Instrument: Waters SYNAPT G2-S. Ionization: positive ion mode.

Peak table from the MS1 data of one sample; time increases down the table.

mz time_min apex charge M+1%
371.131 2.74 2.7e3 - -
267.120 2.80 2.7e4 1 13
260.186 2.80 1.2e4 - -
303.087 2.80 8.2e3 - -
319.126 2.80 6.5e3 - -
191.107 2.80 6.4e3 - -
387.126 2.80 6.1e3 - -
479.118 2.80 3.3e3 - -
173.097 2.80 3.0e3 - -
211.094 2.80 3.0e3 - -
374.084 2.88 3.0e4 - -
235.169 2.88 3.0e4 - -
130.066 2.88 1.9e4 - -
451.193 2.88 1.7e4 1 22
199.021 2.88 1.1e4 - -
177.128 2.88 1.1e4 - -
176.071 2.88 8.5e3 - -
109.065 2.88 8.0e3 - -
429.211 2.88 5.8e3 - -
411.201 2.88 5.5e3 - -
471.219 2.88 5.0e3 - -
253.180 2.88 4.2e3 - -
489.193 2.88 2.8e3 - -
307.115 2.94 4.8e3 - -
421.146 2.94 4.5e3 - -
249.073 2.94 2.9e3 - -
344.206 2.99 1.5e4 1 21
221.079 2.99 1.1e4 - -
163.076 2.99 4.3e3 - -
501.099 2.99 3.5e3 - -
235.096 2.99 2.8e3 - -
399.126 3.07 2.6e4 1 17
279.132 3.07 1.9e4 - -
223.095 3.07 1.1e4 - -
265.105 3.07 1.0e4 1 22
239.089 3.07 8.7e3 - -
425.141 3.07 8.5e3 1 18
230.078 3.07 5.3e3 - -
133.102 3.07 4.5e3 - -
359.131 3.07 4.4e3 - -
407.094 3.07 2.7e3 - -
316.212 3.13 1.8e4 - -
209.079 3.13 7.3e3 - -
123.081 3.13 6.8e3 - -
207.100 3.13 5.4e3 - -
469.168 3.13 4.2e3 - -
151.076 3.13 3.9e3 - -
467.154 3.13 2.8e3 - -
304.155 3.21 8.5e3 - -
302.142 3.21 7.8e3 - -
291.131 3.21 5.3e3 - -
381.115 3.21 4.5e3 - -
181.086 3.21 2.7e3 - -
191.071 3.27 3.4e4 - -
209.116 3.27 5.5e3 1 13
151.039 3.27 3.7e3 - -
119.050 3.27 3.6e3 - -
463.157 3.35 2.8e4 1 19
304.212 3.35 2.8e4 - -
247.133 3.35 9.4e3 - -
187.112 3.35 5.3e3 - -
201.127 3.35 4.6e3 - -
407.130 3.35 4.3e3 - -
130.066 3.35 3.7e3 - -
260.089 3.35 3.6e3 - -
120.082 3.35 3.1e3 - -
272.186 3.41 5.7e4 - -
345.152 3.41 3.5e4 1 17
330.227 3.41 2.7e4 1 17
483.146 3.41 9.1e3 - -
213.112 3.41 5.9e3 - -
188.071 3.41 4.5e3 - -
284.186 3.47 5.2e4 - -
337.089 3.47 1.4e4 - -
385.147 3.47 9.0e3 - -
165.092 3.47 3.1e3 - -
277.104 3.47 2.6e3 - -
473.198 3.47 2.6e3 - -
221.079 3.54 1.3e4 - -
181.086 3.54 1.2e4 - -
135.081 3.54 6.9e3 - -
135.044 3.54 6.2e3 - -
153.092 3.54 6.0e3 - -
237.044 3.54 3.9e3 - -
429.185 3.54 3.8e3 - -
243.062 3.54 3.3e3 - -
346.222 3.60 2.7e4 - -
411.198 3.60 4.9e3 - -
332.243 3.68 1.8e4 1 19
462.233 3.68 8.6e3 1 25
367.136 3.68 3.5e3 1 26
170.061 3.74 7.5e4 - -
115.055 3.74 3.7e3 - -
272.186 3.74 2.7e3 - -
483.147 3.82 3.9e4 1 21
267.122 3.82 1.9e4 1 15
302.197 3.82 1.4e4 - -
130.066 3.82 8.8e3 - -
307.115 3.82 5.1e3 - -
249.112 3.82 3.7e3 - -
469.179 3.82 3.7e3 - -
231.101 3.82 2.8e3 - -
407.167 3.82 2.7e3 - -
149.097 3.82 2.6e3 - -
274.202 3.88 7.4e3 - -
207.101 3.88 5.5e3 - -
165.055 3.88 3.5e3 - -
383.131 3.93 5.8e4 1 17
481.132 3.93 7.0e3 - -
387.163 3.93 6.1e3 1 16
449.142 4.01 1.7e4 - -
233.117 4.01 5.5e3 - -
251.127 4.01 4.8e3 - -
137.061 4.01 2.9e3 - -
273.076 4.07 1.3e5 1 14
354.228 4.07 8.5e3 - -
425.144 4.07 5.3e3 1 23
113.964 4.07 2.8e3 - -
265.105 4.21 5.4e3 - -
471.183 4.21 4.5e3 - -
509.162 4.29 4.4e4 - -
333.131 4.29 7.5e3 - -
161.060 4.29 3.3e3 - -
227.059 4.29 2.9e3 - -
211.094 4.29 2.8e3 - -
137.988 4.35 3.6e3 - -
457.205 4.35 2.7e3 - -
130.066 4.40 9.7e3 - -
397.146 4.40 2.8e3 - -
271.165 4.48 2.4e5 1 13
130.050 4.48 4.6e4 - -
254.139 4.48 3.1e4 1 16
129.067 4.48 2.3e4 - -
315.129 4.48 1.8e4 - -
125.097 4.48 1.7e4 - -
309.120 4.48 1.5e4 - -
328.212 4.48 9.6e3 1 19
267.120 4.48 4.3e3 - -
303.196 4.48 4.3e3 - -
285.185 4.48 4.2e3 - -
455.181 4.48 3.4e3 - -
369.152 4.54 1.7e6 1 15
293.147 4.54 7.6e5 1 12
311.149 4.54 1.6e5 1 16
265.143 4.54 4.1e4 - -
135.117 4.54 3.9e4 1 10
107.086 4.54 2.8e4 - -
153.128 4.54 2.6e4 - -
193.120 4.54 2.3e4 - -
247.133 4.54 2.2e4 - -
275.128 4.54 1.7e4 - -
391.133 4.54 1.5e4 - -
329.159 4.54 1.1e4 - -
253.155 4.54 8.7e3 - -
231.138 4.54 7.7e3 - -
386.127 4.54 7.3e3 - -
118.066 4.54 7.0e3 - -
257.117 4.54 6.9e3 - -
229.123 4.54 6.6e3 - -
105.070 4.54 5.6e3 - -
219.138 4.54 5.1e3 - -
141.019 4.54 4.5e3 - -
159.117 4.54 4.3e3 - -
163.112 4.54 4.3e3 - -
123.081 4.54 4.2e3 - -
301.162 4.54 4.1e3 - -
223.133 4.54 4.1e3 - -
171.081 4.54 3.7e3 - -
201.128 4.54 3.7e3 - -
145.102 4.54 3.6e3 - -
143.086 4.54 3.5e3 - -
199.021 4.54 3.1e3 - -
147.117 4.54 3.1e3 - -
128.063 4.54 2.9e3 - -
131.086 4.54 2.9e3 - -
133.101 4.54 2.7e3 - -
119.086 4.54 2.6e3 - -
429.173 4.62 8.1e4 1 17
223.074 4.62 6.9e3 - -
149.133 4.62 6.6e3 1 15
253.142 4.62 5.6e3 - -
509.162 4.62 4.4e3 - -
409.184 4.62 4.4e3 - -
197.081 4.62 4.2e3 - -
451.153 4.62 3.6e3 - -
221.077 4.62 3.4e3 - -
195.138 4.62 3.2e3 - -
177.128 4.62 3.1e3 - -
387.162 4.68 4.1e3 - -
235.133 4.76 3.7e3 - -
403.090 4.76 3.1e3 - -
369.152 4.82 9.0e5 1 15
311.149 4.82 6.1e4 1 17
385.124 4.82 3.2e4 - -
193.062 4.82 3.0e4 2 17
293.138 4.82 3.0e4 - -
391.133 4.82 2.2e4 1 19
135.117 4.82 2.0e4 - -
265.144 4.82 1.8e4 - -
107.086 4.82 1.6e4 - -
193.121 4.82 1.5e4 - -
184.057 4.82 1.4e4 - -
153.128 4.82 1.3e4 - -
400.081 4.82 9.6e3 1 44
275.128 4.82 9.6e3 - -
286.202 4.82 9.3e3 1 13
431.123 4.82 7.4e3 - -
329.159 4.82 5.0e3 - -
291.120 4.82 4.8e3 - -
229.123 4.82 4.4e3 - -
172.977 4.82 4.2e3 - -
231.138 4.82 4.1e3 - -
310.087 4.82 3.6e3 - -
105.071 4.82 3.5e3 - -
219.138 4.82 3.4e3 - -
273.110 4.82 2.7e3 - -
328.212 4.87 7.2e3 - -
121.066 4.95 5.3e3 - -
195.912 5.01 3.8e3 - -
330.228 5.09 6.7e4 - -
449.178 5.09 1.5e4 - -
151.076 5.09 4.8e3 - -
193.121 5.09 3.8e3 - -
165.091 5.09 3.2e3 - -
303.087 5.15 2.1e5 1 15
267.120 5.15 6.2e4 1 11
501.100 5.15 5.2e4 1 22
325.068 5.15 1.4e4 - -
177.055 5.15 8.7e3 - -
153.019 5.15 7.6e3 - -
209.118 5.15 7.4e3 - -
517.070 5.15 5.6e3 - -
532.028 5.15 5.5e3 - -
461.108 5.15 4.2e3 - -
199.022 5.15 3.9e3 - -
203.107 5.15 3.8e3 - -
523.082 5.15 3.5e3 - -
179.034 5.15 3.4e3 - -
289.102 5.15 2.8e3 - -
286.202 5.42 1.4e6 1 14
227.128 5.42 4.2e4 - -
249.110 5.42 7.9e3 - -
308.184 5.42 7.9e3 - -
429.172 5.42 5.9e3 1 20
330.228 5.55 7.4e4 - -
363.105 5.55 6.7e3 - -
463.157 5.61 2.8e5 - -
151.076 5.61 9.7e4 - -
247.133 5.61 3.3e4 - -
265.143 5.61 1.4e4 - -
123.081 5.61 9.5e3 1 5
501.207 5.61 8.9e3 - -
175.076 5.61 6.1e3 - -
205.122 5.61 2.8e3 - -
401.178 5.69 2.9e3 - -
407.168 5.75 7.1e3 - -
529.029 5.81 6.4e4 - -
286.201 5.81 3.8e4 - -
328.212 5.81 2.2e4 1 19
303.087 5.81 4.0e3 - -
371.168 5.81 3.7e3 - -
161.060 5.81 3.0e3 - -
267.122 5.89 3.8e4 - -
411.162 5.89 8.8e3 1 25
207.102 5.89 8.1e3 - -
165.055 5.89 5.6e3 - -
231.101 5.89 4.1e3 - -
311.144 5.89 3.8e3 - -
367.172 5.89 3.6e3 - -
203.107 5.89 3.5e3 - -
369.152 5.95 1.8e4 1 16
303.195 5.95 1.4e4 - -
257.191 5.95 1.3e4 - -
330.228 6.03 1.0e5 1 25
288.217 6.03 3.9e4 1 18
469.204 6.03 1.8e4 - -
374.254 6.03 1.8e4 1 17
298.202 6.03 5.8e3 - -
450.178 6.03 5.4e3 - -
229.143 6.03 3.3e3 - -
459.183 6.03 3.1e3 - -
293.173 6.03 3.0e3 - -
278.175 6.09 7.9e4 - -
454.207 6.09 3.3e4 - -
435.199 6.09 2.0e4 - -
463.158 6.09 1.7e4 - -
455.224 6.09 1.3e4 - -
477.173 6.09 1.1e4 - -
151.076 6.09 7.7e3 - -
201.164 6.09 7.5e3 - -
435.162 6.09 6.9e3 - -
165.091 6.09 6.6e3 - -
372.238 6.09 6.3e3 - -
201.128 6.09 5.4e3 - -
219.175 6.09 3.7e3 - -
427.157 6.09 3.7e3 - -
431.188 6.09 3.3e3 - -
245.117 6.09 2.8e3 - -
308.186 6.17 7.6e4 - -
455.188 6.17 5.9e4 1 21
563.246 6.17 5.1e4 - -
329.211 6.17 4.3e4 - -
253.143 6.17 3.1e4 - -
314.222 6.17 2.8e4 - -
247.094 6.17 8.1e3 - -
123.117 6.17 7.8e3 - -
275.126 6.17 6.9e3 - -
385.146 6.17 6.8e3 - -
299.201 6.17 6.3e3 - -
287.201 6.17 5.2e3 - -
189.091 6.17 4.0e3 - -
221.154 6.17 3.6e3 - -
161.097 6.17 3.4e3 - -
397.185 6.17 2.8e3 - -
203.143 6.17 2.7e3 - -
310.202 6.23 2.0e6 1 16
251.128 6.23 5.1e4 1 13
145.065 6.23 3.1e4 - -
464.191 6.23 3.0e4 - -
273.109 6.23 1.6e4 1 17
332.184 6.23 1.5e4 - -
402.285 6.23 1.1e4 - -
115.055 6.23 8.0e3 - -
131.086 6.23 7.1e3 - -
149.097 6.23 7.1e3 1 14
291.119 6.23 6.8e3 - -
449.178 6.23 5.3e3 - -
163.076 6.23 4.6e3 - -
117.070 6.23 3.8e3 - -
105.070 6.23 3.4e3 - -
151.112 6.23 3.3e3 - -
457.204 6.28 1.8e5 1 19
300.217 6.28 1.3e5 - -
223.169 6.28 2.1e4 - -
525.268 6.28 1.8e4 - -
205.159 6.28 1.1e4 - -
349.237 6.28 1.1e4 1 25
507.257 6.28 1.0e4 - -
281.172 6.28 8.5e3 - -
399.201 6.28 6.6e3 - -
241.144 6.28 5.8e3 - -
479.186 6.28 5.5e3 - -
381.190 6.28 5.4e3 - -
187.149 6.28 5.2e3 - -
315.230 6.28 4.2e3 - -
255.211 6.28 3.7e3 - -
297.167 6.28 3.4e3 - -
429.172 6.28 2.9e3 - -
159.117 6.28 2.9e3 - -
139.113 6.28 2.9e3 - -
318.212 6.28 2.6e3 - -
288.159 6.37 5.1e4 - -
274.144 6.37 2.5e4 - -
486.173 6.37 8.1e3 - -
398.254 6.37 6.3e3 - -
409.147 6.37 5.5e3 1 23
310.142 6.37 5.2e3 - -
203.070 6.37 5.0e3 - -
285.182 6.37 5.0e3 - -
307.163 6.37 4.8e3 - -
360.274 6.37 4.3e3 - -
133.102 6.37 3.2e3 - -
491.265 6.37 3.2e3 - -
239.164 6.37 2.7e3 - -
323.146 6.37 2.6e3 - -
319.153 6.37 2.6e3 - -
358.259 6.43 4.3e4 - -
365.120 6.43 1.7e4 1 17
253.195 6.43 1.3e4 - -
271.206 6.43 1.2e4 - -
505.240 6.43 9.6e3 - -
121.102 6.43 8.5e3 - -
335.147 6.43 3.4e3 - -
235.132 6.43 3.4e3 - -
167.107 6.43 3.1e3 - -
169.123 6.43 2.9e3 - -
172.976 6.43 2.7e3 - -
367.136 6.51 4.5e4 - -
336.217 6.51 3.5e4 - -
453.173 6.51 1.2e4 - -
199.022 6.51 1.0e4 - -
237.148 6.51 7.7e3 - -
354.227 6.51 7.4e3 - -
293.136 6.51 5.3e3 - -
147.081 6.51 4.9e3 - -
191.106 6.51 4.5e3 - -
119.086 6.51 4.2e3 - -
283.152 6.51 3.8e3 - -
533.234 6.51 3.4e3 - -
145.102 6.51 3.4e3 - -
441.173 6.51 3.2e3 - -
135.081 6.51 3.0e3 - -
291.120 6.57 6.0e4 - -
453.209 6.57 3.4e4 - -
413.178 6.57 2.9e4 1 19
237.185 6.57 2.5e4 - -
344.243 6.57 2.4e4 - -
435.198 6.57 1.6e4 - -
400.269 6.57 1.4e4 - -
295.152 6.57 1.2e4 - -
